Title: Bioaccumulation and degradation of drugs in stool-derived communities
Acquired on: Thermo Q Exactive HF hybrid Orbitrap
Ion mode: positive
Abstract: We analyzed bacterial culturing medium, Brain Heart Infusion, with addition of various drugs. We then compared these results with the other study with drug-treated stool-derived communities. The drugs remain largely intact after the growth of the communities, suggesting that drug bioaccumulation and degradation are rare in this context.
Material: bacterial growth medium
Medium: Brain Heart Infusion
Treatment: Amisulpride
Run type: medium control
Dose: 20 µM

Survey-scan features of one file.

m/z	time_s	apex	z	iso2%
265.2388	176	6.6e5	-	-
395.2039	176	6.4e5	-	-
533.2940	176	6.0e5	-	-
97.0400	176	4.2e5	-	-
257.1973	177	1.8e6	-	-
675.2832	177	1.5e6	-	-
261.1192	177	1.3e6	-	-
252.1345	177	1.2e6	-	-
260.1719	177	1.1e6	-	-
193.0819	177	1.1e6	-	-
112.0872	177	1.0e6	-	-
414.2465	177	1.0e6	-	-
290.2074	177	8.5e5	-	-
427.2303	177	5.9e5	-	-
158.0925	177	3.5e6	-	-
457.2770	177	2.6e6	1	-
675.3306	177	1.7e6	-	-
336.1405	177	1.6e6	-	-
400.2305	177	1.5e6	-	-
174.4713	177	1.3e6	-	-
175.7702	177	1.3e6	-	-
315.2027	177	1.1e6	-	-
315.7130	177	1.1e6	-	-
114.1028	177	8.0e5	-	-
181.1566	177	7.3e5	-	-
517.2739	177	5.6e5	-	-
582.3019	178	1.4e6	2	-
174.1350	178	1.3e6	-	-
146.6140	178	1.3e6	-	-
574.8067	178	1.2e6	2	-
147.6140	178	1.2e6	-	-
734.8706	178	7.2e5	-	-
329.1935	178	5.8e5	-	-
138.1366	178	2.7e6	-	-
372.2241	178	2.6e6	-	-
293.2182	178	2.5e6	-	-
263.0874	178	2.4e6	-	-
577.2470	178	2.0e6	-	-
101.1077	178	1.6e6	-	-
322.7082	178	1.3e6	-	-
669.3517	178	1.1e6	2	-
92.1314	178	9.3e5	-	-
102.0916	178	9.2e5	-	-
258.1870	178	8.9e5	-	-
301.1870	178	7.5e5	-	-
388.2307	178	6.4e5	-	-
609.2987	178	5.9e5	-	-
475.2882	178	5.1e5	-	-
85.0765	178	4.3e5	-	-
98.0604	178	3.5e5	-	-
490.2148	178	4.1e6	1	-
257.2336	178	4.1e6	1	-
430.2413	178	4.0e6	-	-
396.2370	178	3.1e6	2	-
317.1931	178	2.1e6	-	-
313.1872	178	1.6e6	-	-
360.2242	178	1.5e6	-	-
611.3042	178	1.2e6	-	-
112.0759	178	1.2e6	-	-
131.0836	178	1.1e6	-	-
390.2349	178	8.7e5	-	-
191.0663	178	8.0e5	-	-
438.7363	178	8.0e5	-	-
207.6267	178	6.6e5	-	-
431.2611	178	6.3e5	-	-
389.2142	178	6.3e5	-	-
111.0920	178	4.6e5	-	-
108.0559	178	4.4e5	-	-
247.6580	179	4.1e6	-	-
289.1871	179	3.3e6	-	-
70.0657	179	1.7e6	-	-
213.1347	179	5.0e5	-	-
328.1620	179	3.9e5	-	-
494.3089	179	2.5e6	1	-
257.1245	179	2.4e6	-	-
391.2012	179	2.2e6	1	-
231.6227	179	1.3e6	-	-
347.2041	179	1.1e6	-	-
533.2753	179	9.6e5	-	-
493.1776	179	8.8e5	-	-
219.1471	179	7.6e5	-	-
477.7513	179	7.6e5	-	-
113.0712	179	4.3e5	-	-
321.1406	180	4.1e6	-	-
213.0982	180	2.8e6	1	-
391.1461	180	2.4e6	-	-
262.1035	180	1.7e6	-	-
657.3284	180	1.6e6	2	-
285.1194	180	1.4e6	-	-
260.0531	180	1.3e6	-	-
447.2567	180	9.9e5	-	-
249.0719	180	9.9e5	-	-
534.2522	180	9.4e5	-	-
402.2340	180	9.1e5	-	-
384.2063	180	9.0e5	-	-
267.1565	180	8.9e5	-	-
558.3251	180	8.1e5	-	-
257.1793	180	7.5e5	-	-
64.0327	180	5.9e5	-	-
425.2623	180	5.6e5	-	-
443.2612	180	5.3e5	-	-
437.2472	180	5.1e5	-	-
461.2720	180	4.3e5	-	-
298.1821	180	4.2e5	-	-
695.8434	180	4.0e5	-	-
331.1978	180	3.7e5	-	-
127.0868	180	3.6e5	-	-
347.1928	180	3.5e6	1	-
319.1977	180	2.5e6	-	-
318.1298	180	1.9e6	-	-
219.1340	180	1.6e6	-	-
375.1990	180	1.6e6	-	-
522.7646	180	1.5e6	2	-
416.2981	180	1.3e6	-	-
416.2256	180	1.1e6	-	-
662.3179	180	1.1e6	2	-
314.1460	180	1.0e6	-	-
226.0824	180	7.3e5	-	-
587.2938	180	5.6e5	-	-
291.1741	180	5.5e5	-	-
418.2290	180	5.3e5	-	-
340.1980	180	3.7e5	-	-
311.6873	180	3.6e5	-	-
208.6527	180	3.8e6	2	-
266.1788	180	2.8e6	2	-
251.1666	180	2.0e6	2	-
319.1613	180	1.9e6	-	-
222.6558	180	1.7e6	-	-
294.1483	180	1.5e6	-	-
473.2724	180	1.3e6	-	-
221.0769	180	1.3e6	-	-
489.2667	180	1.1e6	1	-
578.7960	180	9.8e5	2	-
233.1247	180	7.7e5	-	-
406.1573	180	5.4e5	-	-
377.2151	180	4.9e5	-	-
431.2376	180	3.8e5	-	-
62.0395	180	3.3e5	-	-
270.1198	181	3.3e6	1	-
338.5130	181	2.5e6	3	-
333.1883	181	2.2e6	-	-
388.2921	181	2.0e6	1	-
194.6497	181	1.9e6	2	-
523.7530	181	1.1e6	2	-
163.1078	181	1.0e6	-	-
244.1715	181	8.7e5	-	-
230.1682	181	7.8e5	2	-
279.6772	181	7.2e5	-	-
349.2073	181	7.1e5	-	-
374.2152	181	6.6e5	-	-
429.2460	181	6.6e5	-	-
323.2000	181	6.2e5	-	-
376.1464	181	5.6e5	-	-
322.1546	181	5.6e5	-	-
287.2444	181	5.4e5	-	-
445.3135	181	5.3e5	-	-
256.6448	181	5.2e5	-	-
294.6893	181	4.3e5	-	-
265.6869	181	4.0e5	-	-
459.3293	181	4.0e5	-	-
211.6419	181	3.9e5	-	-
342.1410	181	3.7e5	-	-
356.1933	181	3.5e5	-	-
377.1305	181	3.8e6	1	-
361.1831	181	1.8e6	-	-
649.8195	181	1.8e6	2	-
467.7413	181	1.5e6	2	-
346.2088	181	1.2e6	-	-
277.1507	181	1.1e6	-	-
215.6480	181	9.0e5	-	-
654.3579	181	8.4e5	-	-
473.3449	181	8.2e5	1	-
263.1611	181	7.9e5	2	-
405.2102	181	7.1e5	-	-
237.1759	181	6.3e5	-	-
363.1988	181	6.2e5	-	-
409.7350	181	5.7e5	2	-
434.2375	181	5.5e5	-	-
258.6790	181	5.4e5	-	-
287.6726	181	5.2e5	-	-
418.2049	181	4.8e5	-	-
448.2398	181	4.8e5	-	-
315.6878	181	4.8e5	-	-
406.2184	181	4.7e5	-	-
803.3789	181	4.5e5	-	-
286.6848	181	4.1e5	-	-
387.7127	182	2.7e6	2	-
205.1184	182	1.3e6	-	-
551.2312	182	1.3e6	1	-
377.2030	182	8.7e5	-	-
360.1991	182	6.8e5	-	-
414.2168	182	6.6e5	2	-
244.1240	182	6.5e5	-	-
287.1773	182	6.5e5	-	-
618.3098	182	6.0e5	-	-
238.1552	182	5.1e5	-	-
525.3148	182	4.8e5	-	-
459.2566	182	4.6e5	-	-
287.6811	182	4.4e5	-	-
408.2093	182	4.3e5	-	-
